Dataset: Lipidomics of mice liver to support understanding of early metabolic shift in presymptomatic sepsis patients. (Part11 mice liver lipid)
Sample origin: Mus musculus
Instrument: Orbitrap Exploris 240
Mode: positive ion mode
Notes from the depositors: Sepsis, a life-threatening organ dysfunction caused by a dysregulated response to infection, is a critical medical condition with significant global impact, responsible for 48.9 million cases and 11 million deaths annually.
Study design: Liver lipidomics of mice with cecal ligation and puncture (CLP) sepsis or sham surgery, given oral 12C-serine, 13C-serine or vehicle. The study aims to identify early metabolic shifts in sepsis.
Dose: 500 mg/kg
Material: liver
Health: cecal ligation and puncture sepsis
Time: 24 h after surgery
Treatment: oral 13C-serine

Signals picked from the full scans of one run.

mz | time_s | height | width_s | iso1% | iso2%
1188.368 | 860 | 1.8e5 | 9 | 79 | -
758.609 | 860 | 1.5e5 | 3 | - | -
636.478 | 860 | 1.3e5 | 14 | 74 | -
1398.171 | 861 | 6.2e5 | 3 | 62 | -
1397.170 | 861 | 4.3e5 | 3 | - | -
784.666 | 861 | 1.7e5 | 9 | - | -
626.235 | 861 | 1.6e5 | 27 | - | -
628.499 | 861 | 1.3e5 | 20 | - | -
629.549 | 861 | 2.4e5 | 4 | - | -
710.395 | 861 | 1.9e5 | 5 | - | -
607.565 | 861 | 1.8e5 | 3 | - | -
716.522 | 861 | 1.7e5 | 18 | - | -
639.660 | 861 | 1.6e5 | 38 | - | -
753.059 | 861 | 1.6e5 | 11 | 99 | -
778.915 | 861 | 1.5e5 | 9 | - | -
624.591 | 861 | 1.5e5 | 4 | - | -
665.498 | 861 | 1.3e5 | 5 | - | -
955.759 | 861 | 1.3e5 | 17 | - | -
693.689 | 862 | 1.1e6 | 4 | - | -
694.691 | 862 | 8.5e5 | 3 | - | -
749.750 | 862 | 5.5e5 | 4 | 60 | 34
738.597 | 862 | 5.5e5 | 4 | 71 | -
735.733 | 862 | 5.1e5 | 4 | - | -
732.581 | 862 | 4.7e5 | 4 | 62 | -
203.086 | 862 | 4.6e5 | 5 | - | -
736.737 | 862 | 4.2e5 | 3 | 39 | -
692.665 | 862 | 2.6e5 | 3 | - | -
870.695 | 862 | 2.6e5 | 5 | 81 | -
800.568 | 862 | 2.4e5 | 3 | - | -
720.537 | 862 | 2.3e5 | 5 | - | -
612.606 | 862 | 2.2e5 | 3 | - | -
657.585 | 862 | 1.9e5 | 7 | - | -
951.804 | 862 | 1.8e5 | 14 | - | -
1382.290 | 862 | 1.7e5 | 10 | 115 | -
978.832 | 862 | 1.7e5 | 7 | - | -
780.570 | 862 | 1.6e5 | 7 | - | -
227.448 | 862 | 1.5e5 | 3 | - | -
566.570 | 862 | 1.5e5 | 24 | - | -
327.201 | 862 | 1.4e5 | 13 | - | -
868.556 | 862 | 1.4e5 | 3 | - | -
706.682 | 863 | 8.6e5 | 3 | - | -
772.274 | 863 | 4.4e5 | 5 | 61 | 54
572.437 | 863 | 2.3e5 | 109 | 36 | -
840.126 | 863 | 2.0e5 | 5 | - | -
806.585 | 863 | 2.0e5 | 3 | 54 | -
654.332 | 863 | 1.3e5 | 15 | - | -
868.645 | 863 | 1.2e5 | 17 | - | -
1292.216 | 863 | 1.0e6 | 3 | 125 | 81
1271.244 | 863 | 3.0e5 | 3 | 54 | -
656.582 | 863 | 2.8e5 | 17 | - | -
781.582 | 863 | 2.3e5 | 6 | - | -
1270.253 | 863 | 2.3e5 | 13 | - | -
814.704 | 863 | 2.0e5 | 3 | - | -
774.560 | 863 | 2.0e5 | 7 | - | -
712.644 | 863 | 1.9e5 | 7 | - | -
1385.289 | 863 | 1.7e5 | 12 | - | -
680.667 | 863 | 1.7e5 | 4 | - | -
892.245 | 863 | 1.5e5 | 3 | - | -
829.717 | 863 | 1.2e5 | 9 | - | -
660.569 | 864 | 1.1e6 | 4 | 54 | 31
681.689 | 864 | 6.6e5 | 4 | 52 | 37
812.696 | 864 | 4.9e5 | 5 | - | -
834.679 | 864 | 3.8e5 | 4 | 73 | -
934.344 | 865 | 4.2e5 | 3 | 87 | 70
662.833 | 865 | 1.3e5 | 3 | - | -
661.538 | 865 | 1.2e5 | 21 | - | -
712.579 | 866 | 4.0e5 | 4 | 46 | 21
1057.277 | 866 | 3.8e5 | 4 | 90 | 66
1266.262 | 866 | 2.9e5 | 15 | 123 | -
576.535 | 866 | 2.0e5 | 47 | 41 | -
1206.293 | 866 | 2.0e5 | 5 | 111 | -
906.260 | 866 | 1.3e5 | 3 | 84 | -
288.922 | 867 | 7.8e5 | 151 | - | -
1396.408 | 867 | 7.7e5 | 3 | 134 | -
1410.414 | 867 | 7.4e5 | 4 | 122 | -
1409.410 | 867 | 4.5e5 | 4 | - | -
1056.276 | 867 | 3.5e5 | 5 | - | -
220.935 | 867 | 2.5e5 | 115 | - | -
1395.397 | 867 | 2.2e5 | 3 | - | -
1369.165 | 867 | 1.7e5 | 3 | 129 | -
928.763 | 867 | 1.5e5 | 5 | 64 | 42
933.717 | 867 | 1.3e5 | 6 | - | -
864.527 | 867 | 1.2e5 | 9 | - | -
1071.330 | 867 | 8.6e5 | 3 | 95 | 65
1070.328 | 867 | 7.9e5 | 3 | - | -
569.434 | 867 | 3.6e5 | 9 | 35 | 21
1389.310 | 867 | 2.9e5 | 3 | 121 | -
952.577 | 867 | 1.2e5 | 7 | - | -
690.500 | 867 | 1.2e5 | 7 | - | -
770.627 | 871 | 1.2e5 | 4 | - | -
922.770 | 872 | 1.4e5 | 25 | - | -
1322.323 | 873 | 1.9e5 | 9 | 116 | -
723.734 | 873 | 8.1e5 | 5 | 68 | 39
907.260 | 873 | 6.8e5 | 4 | 80 | 44
906.259 | 873 | 6.1e5 | 4 | - | -
563.422 | 873 | 3.4e5 | 5 | 40 | -
1071.908 | 873 | 2.1e5 | 4 | 74 | -
689.604 | 873 | 2.0e5 | 3 | 49 | -
688.600 | 873 | 2.0e5 | 4 | - | -
684.616 | 873 | 1.3e5 | 5 | - | -
547.449 | 873 | 1.3e5 | 3 | 55 | -
523.451 | 873 | 1.1e5 | 5 | - | -
213.164 | 874 | 6.6e5 | 5 | - | -
643.485 | 874 | 1.3e5 | 19 | - | -
772.567 | 874 | 1.2e5 | 4 | - | -
1244.436 | 875 | 8.0e5 | 3 | 118 | -
624.629 | 875 | 4.6e5 | 4 | 57 | -
201.164 | 875 | 4.6e5 | 4 | - | -
646.611 | 875 | 3.4e5 | 4 | 45 | -
708.614 | 875 | 2.3e5 | 5 | 51 | -
227.180 | 875 | 2.0e5 | 3 | - | -
626.636 | 875 | 1.8e5 | 3 | - | -
268.219 | 875 | 1.3e5 | 6 | - | -
697.717 | 875 | 1.2e5 | 3 | - | -
1230.402 | 875 | 3.1e5 | 4 | 113 | 98
1229.400 | 875 | 2.2e5 | 4 | - | -
1216.399 | 875 | 2.0e5 | 3 | 120 | 105
890.319 | 875 | 1.4e5 | 3 | 74 | -
589.438 | 875 | 1.4e5 | 3 | - | -
550.475 | 877 | 2.5e5 | 5 | 46 | -
1206.300 | 877 | 2.5e5 | 6 | 82 | 87
1262.364 | 877 | 1.3e5 | 3 | 106 | 85
684.627 | 877 | 3.1e5 | 3 | 53 | 34
662.646 | 877 | 2.4e5 | 5 | - | -
663.649 | 877 | 1.9e5 | 4 | 46 | -
1204.314 | 877 | 1.5e5 | 3 | 103 | -
709.718 | 879 | 7.9e5 | 4 | 56 | 26
674.585 | 879 | 3.1e5 | 4 | 61 | 34
695.703 | 879 | 1.6e5 | 4 | - | -
618.618 | 880 | 7.1e5 | 4 | 55 | 24
1470.426 | 880 | 4.6e5 | 4 | 120 | -
1484.432 | 880 | 3.7e5 | 4 | 140 | -
1469.419 | 880 | 1.4e5 | 4 | - | -
1498.465 | 881 | 6.3e5 | 4 | 135 | -
1464.330 | 881 | 2.4e5 | 3 | 109 | 97
1483.428 | 881 | 2.1e5 | 4 | - | -
1463.328 | 881 | 1.6e5 | 4 | - | -
1444.165 | 881 | 1.3e5 | 3 | - | -
767.562 | 881 | 1.1e5 | 7 | - | -
784.642 | 883 | 2.6e5 | 4 | 47 | -
805.573 | 883 | 1.5e5 | 5 | 72 | -
1144.346 | 884 | 3.9e5 | 4 | 104 | -
789.603 | 884 | 2.0e5 | 4 | 56 | -
840.708 | 884 | 1.5e5 | 3 | 47 | -
1009.364 | 885 | 2.5e5 | 3 | 81 | 60
960.822 | 885 | 2.0e5 | 6 | 76 | -
909.716 | 885 | 3.4e5 | 6 | 49 | -
930.775 | 885 | 2.5e5 | 7 | 61 | -
1008.364 | 885 | 2.2e5 | 3 | - | -
1288.102 | 885 | 1.3e5 | 3 | - | -
1272.128 | 886 | 1.3e6 | 3 | 84 | 39
607.566 | 886 | 1.0e6 | 4 | 51 | 11
684.650 | 886 | 7.8e5 | 4 | 48 | -
670.634 | 886 | 7.0e5 | 4 | 42 | -
715.546 | 886 | 4.0e5 | 4 | 43 | -
341.305 | 886 | 3.3e5 | 4 | - | -
698.666 | 886 | 3.2e5 | 4 | 65 | -
904.760 | 886 | 2.9e5 | 7 | 73 | -
705.518 | 886 | 2.1e5 | 5 | 46 | -
935.731 | 886 | 2.0e5 | 6 | 73 | -
925.689 | 886 | 1.8e5 | 6 | 73 | 35
625.577 | 886 | 1.6e5 | 4 | 44 | -
846.293 | 886 | 1.4e5 | 5 | 85 | 67
777.516 | 886 | 1.4e5 | 3 | - | -
783.533 | 886 | 1.3e5 | 4 | - | -
732.544 | 886 | 1.3e5 | 9 | 74 | -
951.704 | 886 | 1.3e5 | 7 | 88 | -
722.629 | 888 | 2.0e5 | 5 | 58 | -
908.790 | 889 | 2.2e5 | 18 | 61 | -
798.639 | 890 | 1.9e5 | 5 | 63 | -
913.747 | 890 | 1.8e5 | 6 | - | -
1303.418 | 890 | 1.8e5 | 3 | 124 | -
1319.456 | 891 | 5.5e5 | 3 | 87 | 67
1318.455 | 891 | 3.8e5 | 4 | - | -
802.388 | 891 | 3.7e5 | 4 | 42 | 21
1323.327 | 891 | 1.5e5 | 5 | - | -
683.595 | 891 | 1.4e5 | 4 | - | -
707.739 | 891 | 1.2e5 | 3 | - | -
1458.232 | 891 | 1.3e5 | 13 | 119 | -
638.691 | 891 | 1.2e5 | 9 | - | -
657.581 | 893 | 1.9e5 | 5 | 40 | -
738.617 | 893 | 5.1e5 | 3 | 52 | 24
980.278 | 893 | 3.8e5 | 4 | 87 | 90
1279.333 | 893 | 1.4e5 | 3 | 66 | -
688.600 | 894 | 7.1e5 | 4 | 63 | 35
709.719 | 894 | 3.5e5 | 4 | 58 | 29
760.643 | 894 | 1.5e5 | 9 | - | -
834.612 | 894 | 1.2e5 | 4 | - | -
684.614 | 895 | 2.3e5 | 24 | 66 | -
689.569 | 895 | 1.6e5 | 11 | 34 | -
739.887 | 895 | 1.2e5 | 3 | - | -
761.650 | 895 | 1.2e5 | 6 | - | -
732.617 | 896 | 9.0e5 | 5 | 52 | 16
800.716 | 896 | 5.0e5 | 7 | 63 | 17
753.545 | 896 | 4.8e5 | 6 | 49 | -
757.648 | 896 | 4.2e5 | 8 | - | -
839.624 | 896 | 1.4e5 | 14 | - | -
776.572 | 896 | 1.2e5 | 11 | - | -
728.534 | 896 | 1.2e5 | 5 | - | -
788.678 | 897 | 5.6e5 | 7 | 48 | 23
786.701 | 897 | 3.4e5 | 21 | 72 | -
1308.215 | 897 | 3.0e5 | 5 | 116 | 105
1420.166 | 897 | 1.5e5 | 4 | 84 | -
789.570 | 897 | 1.5e5 | 5 | - | -
898.168 | 897 | 1.2e5 | 9 | - | -
805.493 | 897 | 1.2e5 | 14 | - | -
818.614 | 898 | 1.2e6 | 5 | - | -
816.603 | 898 | 2.3e5 | 5 | - | -
840.686 | 899 | 8.2e5 | 4 | - | -
855.706 | 899 | 3.1e5 | 4 | - | -
794.619 | 899 | 1.3e5 | 4 | - | -
1220.365 | 899 | 2.9e5 | 4 | 79 | 47
1218.365 | 899 | 2.6e5 | 3 | 92 | -
736.645 | 901 | 4.3e5 | 5 | 47 | -
741.600 | 901 | 1.9e5 | 4 | 74 | -
792.707 | 901 | 1.6e5 | 5 | 75 | -
757.576 | 901 | 1.6e5 | 3 | - | -
620.707 | 901 | 1.6e5 | 3 | - | -
880.759 | 901 | 1.2e5 | 7 | - | -
907.779 | 902 | 1.7e5 | 9 | - | -
1082.382 | 903 | 2.2e5 | 3 | 96 | -
762.660 | 903 | 1.5e5 | 5 | - | -
476.306 | 903 | 1.4e5 | 22 | - | -
664.660 | 903 | 1.2e5 | 9 | - | -
911.730 | 903 | 2.9e5 | 7 | 65 | -
762.559 | 903 | 2.0e5 | 6 | - | -
933.793 | 903 | 1.8e5 | 6 | 70 | -
927.704 | 903 | 1.6e5 | 5 | - | -
751.556 | 903 | 1.5e5 | 9 | - | -
721.205 | 903 | 1.3e5 | 8 | - | -
839.671 | 904 | 1.3e6 | 4 | - | -
1392.474 | 904 | 3.8e5 | 3 | 104 | -
906.776 | 904 | 3.3e5 | 7 | - | -
652.661 | 904 | 3.1e5 | 4 | 32 | -
720.536 | 904 | 2.3e5 | 4 | - | -
731.536 | 904 | 2.3e5 | 9 | - | -
674.642 | 904 | 1.6e5 | 3 | - | -
602.448 | 904 | 1.5e5 | 18 | - | -
294.878 | 904 | 1.5e5 | 6 | - | -
758.571 | 904 | 1.3e5 | 10 | - | -
937.748 | 904 | 1.3e5 | 10 | - | -
607.458 | 904 | 1.3e5 | 7 | - | -
742.546 | 904 | 1.2e5 | 6 | - | -
662.833 | 904 | 1.2e5 | 18 | - | -
826.670 | 905 | 4.7e5 | 4 | 54 | -
203.086 | 905 | 4.4e5 | 5 | - | -
813.758 | 905 | 2.9e5 | 3 | - | -
932.790 | 905 | 1.8e5 | 7 | - | -
769.562 | 905 | 1.7e5 | 6 | - | -
645.488 | 905 | 1.6e5 | 3 | - | -
759.231 | 905 | 1.6e5 | 9 | - | -
890.780 | 905 | 1.5e5 | 11 | - | -
856.639 | 905 | 1.3e5 | 9 | - | -
587.366 | 905 | 1.2e5 | 13 | 77 | -
656.400 | 905 | 1.2e5 | 16 | - | -
439.382 | 905 | 1.2e5 | 7 | - | -
217.105 | 905 | 1.2e5 | 20 | - | -
853.681 | 905 | 8.3e5 | 6 | - | -
882.733 | 905 | 3.3e5 | 3 | 81 | -
701.525 | 905 | 2.7e5 | 5 | - | -
356.909 | 905 | 2.1e5 | 8 | - | -
424.897 | 905 | 1.9e5 | 56 | - | -
789.572 | 905 | 1.9e5 | 7 | - | -
1072.293 | 905 | 1.8e5 | 5 | - | -
344.228 | 905 | 1.7e5 | 18 | - | -
739.887 | 905 | 1.7e5 | 5 | - | -
682.178 | 905 | 1.7e5 | 7 | - | -
798.596 | 905 | 1.4e5 | 7 | - | -
766.561 | 905 | 1.3e5 | 7 | - | -
778.580 | 905 | 1.3e5 | 20 | 104 | -
600.555 | 905 | 1.3e5 | 7 | - | -
280.890 | 905 | 1.3e5 | 17 | - | -
776.689 | 905 | 1.2e5 | 15 | - | -
227.448 | 905 | 1.2e5 | 4 | - | -
212.143 | 905 | 1.1e5 | 29 | - | -
760.229 | 906 | 1.8e5 | 7 | - | -
920.312 | 906 | 1.8e5 | 5 | - | -
896.748 | 906 | 1.6e5 | 4 | - | -
724.537 | 906 | 1.5e5 | 6 | - | -
875.651 | 907 | 2.5e5 | 6 | - | -
926.758 | 907 | 2.2e5 | 3 | 71 | -
269.226 | 908 | 9.6e5 | 4 | 24 | -
552.490 | 908 | 3.5e5 | 4 | 48 | -
1054.297 | 910 | 2.8e5 | 4 | 95 | 106
1440.990 | 911 | 6.8e5 | 5 | 94 | 44
1445.946 | 911 | 2.5e5 | 4 | 82 | 50
740.676 | 911 | 1.2e5 | 17 | - | -
757.649 | 912 | 5.8e5 | 5 | - | -
753.545 | 912 | 2.1e5 | 11 | 73 | -
918.811 | 912 | 1.2e5 | 8 | 62 | -
590.624 | 912 | 1.2e5 | 3 | - | -
1471.960 | 913 | 1.1e6 | 5 | 85 | 44
1449.979 | 913 | 6.1e5 | 4 | 76 | 39
936.822 | 913 | 3.0e5 | 5 | 54 | 27
675.591 | 913 | 2.4e5 | 4 | - | -
992.884 | 913 | 2.0e5 | 4 | 74 | -
941.779 | 913 | 1.9e5 | 6 | 80 | -
670.635 | 913 | 1.7e5 | 4 | 45 | -
1292.384 | 913 | 1.5e5 | 3 | 113 | -
599.503 | 913 | 1.3e5 | 3 | - | -
1493.938 | 913 | 3.4e5 | 5 | 82 | 39
964.852 | 913 | 1.5e5 | 9 | 61 | -
1487.933 | 913 | 1.3e5 | 4 | 91 | 60
944.828 | 914 | 1.8e5 | 7 | 73 | -
841.747 | 915 | 1.6e5 | 3 | 139 | -
908.791 | 915 | 1.6e5 | 9 | 67 | -
906.850 | 915 | 1.3e5 | 10 | 76 | -
913.747 | 915 | 1.3e5 | 9 | - | -
971.710 | 916 | 2.4e5 | 4 | 79 | 40
888.768 | 916 | 1.3e5 | 8 | - | -
893.720 | 916 | 1.2e5 | 9 | 70 | -
1410.430 | 917 | 1.1e6 | 3 | 135 | -
966.756 | 917 | 3.5e5 | 4 | 63 | 31
1493.022 | 917 | 2.4e5 | 5 | 71 | -
987.682 | 917 | 2.4e5 | 4 | 52 | 31
1466.492 | 917 | 2.0e5 | 3 | 132 | -
1452.459 | 917 | 1.3e5 | 3 | 112 | 104
1156.402 | 917 | 1.2e5 | 3 | - | -
1157.403 | 918 | 1.4e5 | 3 | 86 | -
712.645 | 919 | 2.6e5 | 11 | 49 | -
768.708 | 919 | 1.5e5 | 16 | 56 | -
916.739 | 920 | 2.6e5 | 5 | 74 | 24
937.667 | 920 | 2.1e5 | 5 | 70 | 30
717.600 | 920 | 1.7e5 | 8 | 55 | -
921.696 | 920 | 1.7e5 | 5 | 74 | -
994.330 | 922 | 1.2e5 | 6 | - | -
738.661 | 922 | 1.2e5 | 6 | 56 | -
942.754 | 922 | 6.9e5 | 7 | 71 | 30
963.684 | 922 | 4.6e5 | 7 | 75 | 35
998.816 | 922 | 2.4e5 | 6 | 83 | 34
985.804 | 922 | 1.3e5 | 5 | - | -
995.331 | 922 | 1.3e5 | 5 | 85 | 56
947.710 | 923 | 4.2e5 | 7 | 66 | -
970.786 | 923 | 1.8e5 | 7 | 82 | -
1013.699 | 924 | 1.1e6 | 5 | 83 | 36
997.726 | 924 | 1.1e6 | 4 | 71 | 29
1048.834 | 924 | 4.8e5 | 4 | 78 | 36
1034.818 | 924 | 3.7e5 | 5 | 74 | 28
764.676 | 924 | 2.8e5 | 5 | 54 | 27
870.695 | 924 | 2.4e5 | 4 | 48 | -
926.759 | 924 | 2.3e5 | 4 | 77 | -
769.632 | 924 | 2.1e5 | 4 | 43 | -
765.094 | 924 | 1.6e5 | 3 | - | -
820.738 | 924 | 1.5e5 | 5 | 55 | -
779.247 | 924 | 1.2e5 | 7 | - | -
878.757 | 924 | 4.9e5 | 4 | 130 | -
1020.802 | 924 | 4.3e5 | 5 | 74 | 31
878.255 | 925 | 2.6e5 | 3 | - | -
1443.006 | 925 | 2.5e5 | 5 | 75 | 35
984.800 | 925 | 1.6e5 | 7 | - | -
1128.315 | 926 | 2.3e5 | 3 | 96 | 87
1469.022 | 926 | 1.2e6 | 5 | 92 | 40
1473.976 | 926 | 4.9e5 | 5 | 81 | 37
1451.996 | 926 | 1.7e5 | 4 | 93 | 45
1495.948 | 926 | 1.2e5 | 4 | 82 | -
790.691 | 927 | 1.3e5 | 9 | 58 | -
623.002 | 928 | 1.7e5 | 4 | 73 | -
821.663 | 928 | 1.5e5 | 5 | 38 | -
648.738 | 928 | 1.4e5 | 4 | 49 | -
1484.449 | 928 | 5.5e5 | 3 | 139 | -
816.707 | 928 | 2.1e5 | 6 | 59 | -
994.786 | 932 | 6.4e5 | 4 | 71 | -
989.699 | 932 | 9.3e5 | 4 | 76 | 35
973.725 | 932 | 8.7e5 | 4 | 70 | 33
1024.832 | 932 | 4.9e5 | 4 | 71 | 36
1015.715 | 932 | 3.8e5 | 4 | 73 | 39
999.742 | 932 | 3.0e5 | 4 | 89 | 40
842.722 | 932 | 2.9e5 | 9 | 69 | -
1010.817 | 932 | 2.8e5 | 5 | 66 | 36
1050.849 | 932 | 2.2e5 | 3 | 73 | 38
847.677 | 932 | 1.8e5 | 9 | 55 | -
863.652 | 932 | 1.5e5 | 7 | 73 | -
1036.832 | 932 | 1.2e5 | 4 | 80 | -
942.755 | 934 | 3.2e5 | 4 | 59 | -
948.715 | 934 | 1.7e5 | 4 | - | -
892.739 | 934 | 7.2e5 | 5 | 64 | -
897.698 | 934 | 4.7e5 | 5 | 56 | -
913.668 | 934 | 4.1e5 | 5 | 71 | -
949.803 | 934 | 1.9e5 | 4 | - | -
964.687 | 934 | 1.3e5 | 5 | - | -
481.413 | 934 | 1.3e5 | 3 | - | -
919.262 | 934 | 1.2e5 | 3 | - | -
868.739 | 935 | 1.2e6 | 6 | 63 | -
873.694 | 935 | 7.2e5 | 5 | 65 | -
889.669 | 935 | 5.6e5 | 5 | 63 | 27
924.800 | 935 | 4.7e5 | 7 | 67 | -
915.264 | 935 | 4.5e5 | 3 | 167 | -
910.785 | 935 | 2.4e5 | 5 | 78 | -
934.786 | 935 | 1.5e5 | 5 | - | -
898.783 | 935 | 1.4e5 | 7 | - | -
686.440 | 936 | 1.2e5 | 45 | - | -
950.817 | 937 | 1.3e6 | 6 | 67 | 24
915.683 | 937 | 1.1e6 | 7 | 72 | 30
960.801 | 937 | 6.5e5 | 5 | 67 | -
942.690 | 937 | 1.8e5 | 5 | - | -
934.879 | 937 | 1.5e5 | 5 | 84 | -
776.573 | 937 | 1.2e5 | 12 | - | -
936.800 | 938 | 6.2e5 | 5 | 65 | 20
923.788 | 938 | 4.3e5 | 4 | - | -
1020.801 | 938 | 1.6e5 | 4 | 63 | -
